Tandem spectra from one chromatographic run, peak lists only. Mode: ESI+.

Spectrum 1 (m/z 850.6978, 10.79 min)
Major (> 10 %): 283.2592, 307.2599, 308.2630, 309.2777, 323.2575, 848.6915, 850.6957
Minor (≤ 10 %): 133.0821, 149.1290, 177.1089, 184.0692, 191.1728, 289.2496, 334.2841, 351.2868, 395.3141, 395.3666, 441.3530, 780.5342, 815.6598, 847.6283, 848.5955

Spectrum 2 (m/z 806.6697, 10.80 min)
Major (> 10 %): 177.1062, 283.2596, 307.2604, 308.2669, 323.2568, 803.5659
Minor (≤ 10 %): 109.0976, 133.0818, 143.0999, 263.2369, 284.2674, 309.2760, 327.1990, 365.1328, 366.1355, 439.3353, 463.3691, 509.3981, 551.3339, 803.2147, 803.6492, 804.5684

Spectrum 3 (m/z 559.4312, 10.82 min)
Major (> 10 %): 275.1598, 276.1623, 303.1903, 559.4315
Minor (≤ 10 %): 169.1539, 261.1386, 277.1656, 301.1742, 557.4092

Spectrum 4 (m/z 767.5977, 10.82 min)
Major (> 10 %): 283.2609, 307.2632, 527.4018, 709.5131, 764.5628, 765.5698, 767.5996
Minor (≤ 10 %): 113.1266, 219.1864, 245.1530, 258.1868, 261.1185, 284.2633, 308.2604, 337.2333, 443.3441, 449.3471, 489.3237, 710.5245, 764.6550, 765.4774, 765.6514

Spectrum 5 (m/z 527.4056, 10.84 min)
Major (> 10 %): 243.1322, 244.1372, 525.4299, 527.4037
Minor (≤ 10 %): 79.0449, 81.0614, 91.0523, 93.0635, 96.0374, 109.0800, 113.0157, 125.1277, 133.0925, 148.0821, 160.0477, 181.1242, 243.2174, 245.1547, 273.1462, 452.3926, 525.2797, 525.3458

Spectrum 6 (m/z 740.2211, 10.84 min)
Major (> 10 %): 115.0707, 117.0871, 157.1146, 175.1294, 186.1231, 215.1406, 233.1716, 244.1640, 262.2515, 291.2147, 389.2561, 407.2950, 447.2907, 505.3297, 544.5058, 562.5169, 563.3757, 621.4169, 679.4601, 724.5723, 725.5760, 737.4941

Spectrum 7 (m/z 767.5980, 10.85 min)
Major (> 10 %): 283.2605, 284.2641, 764.5581, 765.5667, 767.5970
Minor (≤ 10 %): 133.0873, 184.0713, 227.1871, 277.1951, 285.2745, 308.2613, 310.2769, 337.1063, 415.3300, 453.3535, 483.3080, 485.2703, 509.4101, 528.4105, 645.4445, 745.1707, 764.4916

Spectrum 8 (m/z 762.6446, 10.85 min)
Major (> 10 %): 184.0672, 283.2605, 307.2596, 308.2646, 309.2750, 323.2575, 465.3992, 759.5322, 760.5931
Minor (≤ 10 %): 89.0556, 133.0825, 163.1046, 177.1260, 183.2046, 265.1653, 283.1744, 284.2583, 289.2499, 337.1081, 337.2134, 612.4173, 760.5334

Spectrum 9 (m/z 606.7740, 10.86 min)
Major (> 10 %): 99.0741, 115.0702, 117.0851, 157.0978, 157.1181, 175.1269, 186.1185, 233.1705, 319.1833, 331.2108, 365.1326, 371.2326, 380.2387, 389.2486, 409.2604, 438.2856, 447.2898, 448.2901, 505.3308, 563.3743, 603.4571, 604.4637

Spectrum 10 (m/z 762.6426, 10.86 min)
Major (> 10 %): 184.0697, 283.2598, 284.2654, 307.2593, 308.2630, 323.2590, 337.1010
Minor (≤ 10 %): 165.1221, 181.1235, 243.1306, 245.2170, 279.2234, 309.2713, 310.2758, 311.2884, 445.2350, 463.3626, 465.3668, 527.4055, 623.4535, 759.5603, 760.5511

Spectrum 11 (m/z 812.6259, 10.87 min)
Major (> 10 %): 109.0602, 115.0726, 184.0721, 356.3552, 499.3734, 634.5773, 643.4302, 652.5834, 809.6080, 810.5822, 812.6284
Minor (≤ 10 %): 99.0695, 147.1099, 177.1101, 233.1711, 307.2545, 309.2782, 337.2452, 338.1039, 598.5392, 743.3470, 744.3519

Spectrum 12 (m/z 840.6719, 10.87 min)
Major (> 10 %): 175.1322, 227.1961, 527.4044, 838.5757, 840.6739
Minor (≤ 10 %): 131.0641, 244.1678, 276.2049, 279.1833, 283.1714, 315.2809, 337.0977, 365.1306, 500.3743, 523.4235, 524.3812, 583.8762, 770.3901, 836.6432, 837.6510, 837.7022, 838.7943

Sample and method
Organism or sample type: Homo sapiens
Mass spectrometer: maXis
Study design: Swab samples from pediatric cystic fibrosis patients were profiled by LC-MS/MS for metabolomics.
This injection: clinical group: pediatric cystic fibrosis; method: maXis LC-MS/MS
Study: Pediatric CF samples
Repository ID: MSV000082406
